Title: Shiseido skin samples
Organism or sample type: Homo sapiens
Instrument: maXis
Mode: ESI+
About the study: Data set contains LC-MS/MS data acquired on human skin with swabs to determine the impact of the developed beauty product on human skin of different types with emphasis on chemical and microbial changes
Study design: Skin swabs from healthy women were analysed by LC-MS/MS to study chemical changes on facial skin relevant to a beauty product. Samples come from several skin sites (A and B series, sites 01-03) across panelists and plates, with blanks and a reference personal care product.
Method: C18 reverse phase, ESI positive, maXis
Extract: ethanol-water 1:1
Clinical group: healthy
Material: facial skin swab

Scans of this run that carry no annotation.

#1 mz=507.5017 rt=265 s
87.0436   9; 133.0856   8; 150.9701   20; 189.1001   9; 212.9186   11; 247.9281   9; 253.9823   9; 257.0280   11; 262.9124   11; 277.0769   8; 282.8903   9; 301.9311   11; 310.9060   9; 318.1070   9; 321.9285   14; 360.9890   10; 389.2310   9; 390.8317   11; 395.4691   14; 396.8162   10; 401.3679   10; 407.2048   8; 427.1580   10; 451.4908   23; 488.8182   11; 498.4910   67; 505.3318   44; 507.4999   100

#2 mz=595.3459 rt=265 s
175.0938   18; 177.0483   18; 237.0629   17; 260.0754   19; 269.8727   32; 295.1317   19; 328.0070   22; 350.6868   23; 386.8912   18; 388.2009   19; 393.1083   32; 407.3209   20; 439.8550   29; 444.9010   17; 447.2298   25; 451.2610   18; 451.8029   19; 459.8264   28; 461.8106   19; 483.1589   18; 503.4011   21; 506.8027   18; 507.8135   18; 508.8214   19; 556.9185   17; 583.1599   16; 592.8859   17; 595.3492   100

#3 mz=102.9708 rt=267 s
84.9594   100; 88.0245   40; 97.0286   86; 102.9735   14

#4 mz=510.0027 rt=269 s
103.0767   27; 117.0908   20; 177.1127   20; 233.0654   21; 236.0780   16; 247.9312   20; 299.9209   14; 321.9427   17; 377.8862   17; 386.4748   22; 392.8823   18; 404.3562   14; 424.4857   18; 424.8300   16; 433.9604   15; 436.1465   17; 453.8201   18; 480.4853   19; 485.8102   20; 498.4889   90; 498.9897   18; 500.5031   18; 505.1033   16; 507.2929   36; 507.5003   100; 507.5805   24; 507.6175   25; 507.9975   46

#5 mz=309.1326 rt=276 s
115.0822   6; 156.0714   7; 163.0747   4; 178.0643   4; 185.9051   6; 188.0846   9; 215.8872   8; 232.9691   7; 233.9000   6; 236.8764   9; 251.1192   4; 254.8705   4; 256.9145   6; 259.0193   8; 260.9075   7; 263.1013   4; 269.1379   5; 269.9219   6; 272.8910   10; 273.7503   4; 278.9286   5; 279.9225   5; 281.9019   8; 302.9050   9; 305.1298   4; 307.1546   4; 307.2225   5; 309.1313   100

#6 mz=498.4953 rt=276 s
95.0211   46; 103.0769   81; 175.0522   59; 177.1160   48; 207.0114   37; 223.1648   62; 236.9676   54; 247.9290   42; 277.9331   37; 297.8443   56; 313.9758   65; 316.2002   48; 322.8680   43; 351.6707   40; 382.0316   38; 382.2561   42; 408.3387   39; 412.1288   56; 446.8098   37; 453.9492   78; 457.8261   38; 478.8348   37; 486.9275   46; 495.2013   38; 495.2765   39; 495.9528   100; 496.6041   42; 498.4901   87

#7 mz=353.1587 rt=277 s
99.9844   6; 176.9042   1; 188.2257   1; 237.8694   6; 245.8741   6; 254.8741   5; 260.8859   6; 276.8976   4; 277.8603   8; 282.8669   7; 290.8910   10; 300.3460   9; 318.9115   5; 319.8653   7; 321.3913   6; 325.9183   4; 329.9029   5; 331.9293   4; 332.7579   2; 332.9186   4; 333.9905   9; 336.9065   6; 351.1781   5; 353.1574   100

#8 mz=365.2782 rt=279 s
121.1011   13; 139.0571   18; 147.1003   12; 167.0811   10; 202.1038   14; 238.7366   13; 241.2394   12; 261.9126   15; 262.2149   42; 263.2200   15; 276.1039   16; 276.8262   12; 277.1076   11; 278.1277   12; 280.9232   9; 290.8944   10; 300.8674   21; 306.9310   19; 307.2685   66; 312.8809   9; 320.1766   25; 321.1052   9; 321.1825   19; 322.1750   11; 328.9961   20; 329.8544   12; 346.3858   15; 365.2827   100

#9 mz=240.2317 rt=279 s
173.9209   4; 176.8977   9; 177.1159   13; 185.9062   1; 194.9057   13; 200.0923   2; 200.9490   15; 210.2264   4; 213.9651   8; 223.9283   8; 230.9373   13; 232.9349   18; 235.0861   10; 240.2317   100

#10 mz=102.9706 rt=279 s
84.9592   100; 88.0201   14; 102.9712   15

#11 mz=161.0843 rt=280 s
84.9652   19; 102.9692   17; 106.9372   25; 109.0442   43; 125.0283   15; 125.9802   44; 138.0209   49; 138.9860   12; 139.9720   27; 141.0000   12; 141.0770   33; 141.9543   27; 143.9969   61; 148.9839   39; 152.0771   25; 152.1142   11; 156.0330   100; 161.0859   75

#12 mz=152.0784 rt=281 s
97.9909   100; 115.9881   61; 122.0446   63; 129.0591   79; 138.0198   46; 141.0718   81; 143.0733   74; 149.8717   40; 150.0787   76

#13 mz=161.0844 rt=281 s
84.9589   32; 84.9818   57; 85.0265   8; 97.9913   29; 102.9690   38; 122.8692   9; 125.9821   47; 130.9678   40; 131.9752   33; 138.0185   27; 143.9944   100; 148.9763   27; 152.0777   42; 156.0385   40; 161.0835   40

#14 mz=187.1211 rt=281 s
120.9799   10; 134.0135   11; 150.9125   12; 155.9449   17; 168.0567   36; 169.1671   3; 170.9637   40; 172.9669   31; 177.0039   5; 177.1486   9; 187.1199   100

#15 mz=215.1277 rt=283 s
105.0538   100; 127.1101   35; 171.9315   42; 174.9683   33; 188.0549   26; 208.0214   16; 215.1298   19

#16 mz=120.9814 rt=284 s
84.9602   100; 102.9691   23; 120.9801   22

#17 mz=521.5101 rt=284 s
133.0867   16; 168.9833   19; 173.1143   17; 228.9173   15; 233.0648   17; 234.0712   15; 247.0801   15; 319.1418   18; 320.9220   20; 321.9313   22; 369.1624   19; 385.4758   17; 395.4816   33; 428.1565   18; 432.9297   24; 445.8240   26; 467.4569   17; 474.1385   15; 475.2953   17; 478.1256   16; 498.4945   100; 502.8817   15; 507.4989   93; 507.9974   18; 508.5133   16; 509.9894   19; 516.4909   70; 519.3352   16

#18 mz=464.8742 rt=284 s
160.0861   28; 201.9395   31; 270.9201   24; 277.0898   28; 283.1791   25; 310.9055   22; 314.8510   39; 315.8473   29; 350.8705   47; 368.8841   73; 371.3162   35; 374.8139   27; 377.8770   27; 392.8248   30; 394.2092   25; 399.8189   25; 410.8513   26; 417.8366   22; 419.8403   28; 428.8538   89; 432.8234   23; 435.8383   32; 441.2083   26; 441.2498   33; 446.8552   100; 448.8591   42; 449.0179   26; 464.8685   51

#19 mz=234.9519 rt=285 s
115.0728   5; 157.9237   15; 184.9405   12; 186.1138   16; 198.9368   27; 213.9215   9; 216.9416   23; 217.0572   16; 224.1075   10; 225.7902   16; 230.9336   20; 234.9506   100

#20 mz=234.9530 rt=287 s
93.0714   23; 117.0095   4; 137.0158   16; 177.0989   25; 198.9273   6; 234.9499   100

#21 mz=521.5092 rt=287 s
177.1136   11; 238.9665   10; 258.9681   11; 270.9229   14; 310.9173   11; 313.8781   20; 319.9337   12; 321.9240   14; 325.3221   14; 349.9083   16; 393.2112   14; 395.4803   17; 398.9904   11; 437.4944   16; 454.9330   13; 463.8211   11; 491.9857   11; 498.1684   16; 498.4904   65; 498.9866   33; 500.9859   10; 505.0912   11; 507.4958   100; 507.9958   17; 508.5018   11; 509.4910   11; 516.5145   18; 517.2599   14

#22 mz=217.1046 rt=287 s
97.1054   13; 105.0372   14; 123.0015   3; 163.0747   15; 172.9909   9; 192.9452   18; 194.9991   12; 198.9552   20; 200.9117   17; 217.1053   100

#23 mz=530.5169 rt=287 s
80.0526   38; 103.0754   49; 134.0901   27; 177.1326   27; 183.0722   29; 221.1437   34; 223.1593   34; 229.9241   27; 231.1196   33; 235.1652   38; 251.0783   36; 259.1512   27; 271.9174   24; 274.3445   27; 313.8465   26; 366.8625   26; 400.7841   31; 416.8011   29; 427.8523   36; 436.8220   26; 465.4850   28; 489.4905   33; 489.8027   24; 507.2983   32; 507.4969   100; 508.8174   29; 509.9966   48; 519.0105   28

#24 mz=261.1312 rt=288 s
180.0963   1; 202.9505   4; 212.9218   4; 224.9327   3; 230.9284   3; 231.9185   4; 235.0768   1; 238.9150   4; 241.9400   6; 243.1922   3; 248.9354   10; 261.1295   100

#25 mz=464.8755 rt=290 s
103.0727   19; 242.0204   20; 253.9147   18; 262.9155   24; 265.0126   25; 306.3389   31; 314.8586   28; 328.8750   30; 332.8613   28; 338.2688   25; 343.8499   21; 350.8796   41; 351.8764   29; 374.8165   33; 389.8520   20; 392.8302   33; 410.8393   59; 415.8150   25; 428.8499   60; 446.4999   23; 446.8629   100; 447.2902   20; 447.8663   48; 448.8704   50; 458.8174   21; 462.2808   66; 462.3661   29; 464.8781   53

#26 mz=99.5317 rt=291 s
79.0177   25; 80.9910   8; 81.0011   7; 84.9635   7; 88.0226   100; 88.0874   2; 89.0241   11; 97.0291   82

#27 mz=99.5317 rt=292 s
79.0200   15; 80.9935   12; 87.0059   9; 88.0229   100; 88.8887   9; 97.0284   97

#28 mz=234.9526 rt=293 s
193.9460   26; 198.9303   20; 199.9365   26; 206.9180   17; 217.0357   8; 234.9501   100

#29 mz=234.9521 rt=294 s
146.0861   31; 147.9175   20; 168.0253   5; 183.0771   7; 193.1245   24; 198.9279   22; 199.2311   4; 200.9474   31; 202.9626   79; 204.1918   11; 216.2010   14; 216.9532   27; 217.9483   18; 217.9934   12; 225.0576   25; 232.8869   16; 234.9506   100

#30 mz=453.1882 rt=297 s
97.1004   14; 194.9387   11; 231.0533   13; 232.9347   11; 232.9629   21; 277.0646   9; 279.8894   15; 288.1335   11; 306.1188   16; 311.0254   10; 320.8628   15; 336.1247   12; 348.8557   9; 368.8788   18; 394.8258   15; 396.8474   11; 399.8160   13; 401.8546   25; 407.0209   10; 416.1639   14; 427.3381   14; 428.8351   10; 430.8795   12; 432.6611   13; 435.0340   13; 446.8401   10; 450.5042   20; 453.1916   100

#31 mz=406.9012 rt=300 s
187.1494   28; 205.9184   47; 217.8608   42; 232.9338   83; 241.9353   39; 242.9249   32; 264.8419   45; 274.3455   27; 296.8538   33; 297.3374   38; 310.9908   30; 314.8298   42; 314.8620   73; 315.8212   34; 320.1233   27; 321.9119   36; 332.8612   46; 334.8673   35; 352.8726   32; 358.9144   29; 368.8724   32; 382.8668   27; 386.9185   38; 388.8835   100; 388.9394   37; 391.8314   53; 405.2264   28; 406.9073   28

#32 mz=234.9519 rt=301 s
165.0033   14; 176.9355   15; 191.1487   14; 198.9354   19; 199.0099   17; 200.9278   7; 202.9534   21; 205.0750   11; 211.9595   29; 216.9418   19; 217.1625   3; 233.0964   19; 234.9530   100

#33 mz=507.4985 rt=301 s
117.0898   22; 144.0644   17; 184.1156   22; 189.0428   17; 192.1056   17; 240.0420   28; 276.8752   20; 282.1862   19; 334.8356   21; 336.8970   27; 344.0410   21; 345.3142   27; 360.8682   19; 383.1937   19; 392.8300   17; 409.8683   17; 413.8904   24; 431.9393   20; 454.8012   17; 469.8120   19; 475.9417   21; 481.1131   20; 490.8028   16; 491.3564   21; 498.4885   77; 504.9026   33; 505.8890   19; 507.5060   100

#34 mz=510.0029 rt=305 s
95.0095   10; 103.0761   11; 103.1125   9; 133.0945   13; 177.1161   20; 199.0980   11; 235.1552   16; 238.1461   15; 250.9134   11; 260.1617   9; 333.3817   9; 334.1896   9; 342.9222   10; 386.1332   11; 404.9879   11; 411.1203   9; 433.9605   10; 444.6993   14; 446.8564   10; 451.4897   17; 465.9825   11; 490.8330   9; 492.7921   9; 498.4979   79; 498.9964   11; 507.4945   100; 507.9966   39; 508.4971   23

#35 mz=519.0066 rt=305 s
160.1131   17; 168.9798   11; 179.1193   10; 262.9122   14; 276.8835   11; 290.0805   11; 294.8787   12; 297.1735   10; 306.1580   11; 346.8717   10; 348.9758   11; 411.8512   12; 424.4546   13; 428.8344   10; 442.9880   11; 482.2746   11; 498.4926   81; 498.5822   10; 499.0061   23; 507.4971   100; 507.9991   19; 508.5224   18; 509.9958   10; 510.5010   18; 516.4979   12; 516.6096   15; 517.2828   13; 517.3075   10

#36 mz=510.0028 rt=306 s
130.0497   6; 173.1186   6; 177.1113   16; 207.0169   6; 227.7791   8; 236.9555   7; 245.8824   7; 320.9169   10; 325.3409   7; 335.1711   6; 342.3530   6; 352.7170   7; 386.4780   6; 434.1575   6; 444.5030   6; 447.8568   7; 451.9901   7; 452.7872   7; 453.7897   9; 469.2607   6; 498.4897   48; 498.5737   7; 498.9911   10; 499.4973   8; 507.2858   10; 507.4968   100; 507.9229   13; 508.0015   15

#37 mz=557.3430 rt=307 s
157.1237   100; 167.1406   50; 207.0307   33; 212.9232   35; 223.0394   31; 226.8956   53; 239.0503   59; 241.0564   34; 257.1661   36; 282.1579   46; 286.8619   46; 335.6695   41; 339.1580   41; 416.2090   40; 422.2493   34; 426.8342   35; 429.8618   40; 444.8812   36; 476.5639   64; 491.2597   46; 498.9042   38; 511.6193   44; 531.4535   36; 540.8145   34; 553.5756   48; 555.3147   43; 555.3491   51; 555.6627   37

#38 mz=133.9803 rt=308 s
115.9682   51; 116.9332   20; 125.9716   33; 133.9768   100

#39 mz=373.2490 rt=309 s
139.0481   7; 202.1001   10; 235.8624   10; 252.8696   11; 253.2200   8; 295.1919   7; 300.8533   3; 306.9232   17; 313.2156   71; 314.2127   28; 315.2175   10; 323.1149   7; 332.8715   12; 333.8480   12; 336.8765   13; 339.8973   14; 343.3420   2; 344.2933   12; 345.0126   7; 350.8601   7; 351.3794   10; 356.8833   8; 357.2970   8; 360.0897   9; 371.2119   10; 373.2536   100

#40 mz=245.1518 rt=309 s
196.9263   9; 217.0360   11; 221.1308   14; 223.8984   2; 239.9336   10; 245.1494   100

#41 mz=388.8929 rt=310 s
196.9141   29; 227.8858   24; 269.9161   19; 272.9033   26; 274.8964   33; 292.9092   20; 298.0076   25; 302.8722   20; 310.9234   50; 312.8619   27; 318.8681   20; 336.8747   32; 337.9034   22; 339.3819   18; 350.8741   26; 352.2201   18; 352.8756   69; 356.2034   20; 360.8679   20; 366.8595   22; 368.8731   53; 368.9831   20; 370.8869   40; 371.3810   20; 372.8911   30; 374.2079   23; 386.8877   100; 388.8948   67

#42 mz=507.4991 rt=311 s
95.0132   34; 103.0738   17; 131.1069   17; 168.1047   17; 218.0464   18; 247.9313   20; 382.3428   14; 386.4709   16; 389.8601   18; 395.8307   15; 411.6695   17; 416.7119   17; 429.3181   17; 433.9404   21; 435.2708   14; 437.1892   19; 448.3354   21; 451.9859   15; 455.1516   16; 456.1359   23; 470.8088   29; 478.4080   17; 495.4735   21; 498.4949   100; 498.9995   37; 505.3381   15; 505.3650   19; 507.4982   79

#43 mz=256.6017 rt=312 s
98.9780   23; 110.9714   22; 120.0875   29; 124.9865   24; 135.0820   83; 140.0286   25; 155.0001   50; 162.9896   13; 169.0571   82; 170.0511   27; 174.9461   24; 191.0437   38; 197.8258   7; 204.8868   29; 205.0740   50; 219.2137   19; 223.0021   22; 231.2273   34; 235.0710   27; 236.0771   8; 236.9486   22; 238.9371   22; 239.1464   30; 239.2345   16; 245.0953   100; 254.0954   67; 254.9535   23; 255.1013   50

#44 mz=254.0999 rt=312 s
102.0146   10; 135.0792   15; 154.9993   5; 156.9792   10; 160.0617   7; 175.2276   3; 188.9152   7; 198.9284   16; 199.9220   13; 206.9928   6; 216.9448   29; 217.9440   5; 227.0928   6; 230.9308   24; 231.0917   1; 232.9353   4; 234.9227   10; 234.9509   100; 235.9567   17; 236.0905   7; 236.9480   18; 241.9188   9; 241.9425   12; 245.0941   17; 248.7455   3; 249.0625   10

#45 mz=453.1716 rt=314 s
85.0666   52; 103.0725   41; 149.0931   60; 185.0713   54; 210.1028   53; 247.2175   53; 265.0922   59; 278.8452   41; 294.1677   51; 315.2002   47; 336.8770   42; 340.2693   48; 341.8580   47; 347.2019   43; 374.2710   41; 381.8521   38; 382.8449   58; 383.2982   58; 405.3314   40; 408.3326   40; 409.2683   100; 414.8692   75; 417.4696   63; 432.8250   41; 433.8381   48; 434.9411   68; 443.2303   75; 451.2258   49

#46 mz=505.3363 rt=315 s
103.0752   7; 221.0674   6; 285.1752   8; 290.8937   14; 321.1161   6; 325.8444   6; 339.8932   7; 353.8254   8; 368.8721   7; 369.3763   9; 380.3826   7; 381.8466   7; 392.8594   7; 399.3642   9; 410.8643   6; 416.2697   6; 418.1903   8; 445.4754   9; 446.8154   8; 448.1267   10; 456.1782   10; 480.9827   7; 481.1351   7; 489.3043   7; 498.5066   6; 502.3032   7; 503.3297   7; 505.3389   100

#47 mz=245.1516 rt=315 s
193.9094   8; 208.9350   8; 212.1152   9; 214.1490   11; 221.9310   8; 223.1456   5; 223.9227   9; 232.9348   8; 233.1522   4; 240.9344   7; 245.1518   100

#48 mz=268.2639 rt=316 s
176.8979   10; 181.2028   7; 209.0866   17; 211.0878   13; 212.9185   25; 221.9211   11; 223.0084   9; 228.9185   23; 233.2158   16; 248.9357   17; 249.9747   16; 250.9416   8; 255.1428   20; 268.2641   100

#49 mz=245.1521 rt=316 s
124.0881   10; 154.8287   1; 205.0660   6; 245.1503   100

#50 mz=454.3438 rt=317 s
110.0710   25; 135.1148   14; 147.1033   15; 166.0620   13; 184.1107   11; 227.0071   12; 233.1504   25; 272.8929   14; 293.8071   17; 314.0843   15; 318.2233   15; 335.1961   15; 357.8682   14; 359.2499   11; 368.8753   16; 369.3693   12; 372.8055   15; 386.2781   18; 386.8764   11; 408.3356   27; 409.3318   11; 410.2961   14; 410.3465   18; 419.8283   21; 432.2152   16; 440.0803   11; 446.1483   12; 454.3431   100

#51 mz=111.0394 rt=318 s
79.0167   21; 79.0505   3; 80.0219   22; 87.0037   19; 88.0226   10; 97.0274   100; 100.0275   32; 100.1022   4; 111.0380   9
